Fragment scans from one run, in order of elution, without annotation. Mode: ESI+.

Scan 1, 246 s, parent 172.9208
154.964=4|154.989=7|155.077=9|155.980=7|157.977=3|158.000=100|158.008=28|158.096=12|158.962=15|159.013=9

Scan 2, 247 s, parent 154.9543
153.995=18|154.008=4|154.162=16|154.961=7|154.990=100|155.072=11|155.087=8|155.109=6|155.123=19|155.156=7

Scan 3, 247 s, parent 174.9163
154.050=5|158.002=100|158.016=15|158.042=8|158.958=5|159.007=8|161.100=4

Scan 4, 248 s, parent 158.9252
158.003=87|158.040=6|158.095=100|158.101=43|158.153=9|158.959=16|159.006=7|159.076=4|159.089=8|159.099=15

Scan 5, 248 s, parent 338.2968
153.054=7|235.111=7|297.045=8|301.078=100|301.139=12|301.152=9|303.306=19|304.309=7|321.313=10|322.320=16

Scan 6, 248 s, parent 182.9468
153.093=66|155.985=80|156.034=66|162.103=89|167.010=100

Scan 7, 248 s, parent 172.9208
154.004=7|156.032=3|157.981=3|158.002=100|158.969=7|159.010=5

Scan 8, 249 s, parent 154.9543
154.002=26|154.058=11|154.064=5|154.120=9|154.170=7|154.990=100|155.090=5|155.120=16|155.130=13|155.168=7

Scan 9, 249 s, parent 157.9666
157.006=2|157.055=1|157.082=5|157.088=2|158.003=77|158.034=1|158.095=100|158.157=3|158.188=2|158.196=2

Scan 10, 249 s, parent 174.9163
158.002=100|158.095=4|158.962=15|159.006=7|168.983=5

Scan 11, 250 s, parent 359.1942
215.181=28|233.187=33|251.203=100|269.210=14|280.225=35|308.212=16|308.223=47|326.222=33|326.237=100|327.232=12

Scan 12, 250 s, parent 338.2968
209.080=20|235.115=21|281.082=14|301.074=100|301.130=11|301.142=16|303.298=11|303.310=15|304.309=13|321.320=35

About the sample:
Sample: run type: blank; method: UPLC-QTOF DDA MS/MS, 1 uL injection
Project: Zostera 171106 CDWpeak 150-1200mz
Repository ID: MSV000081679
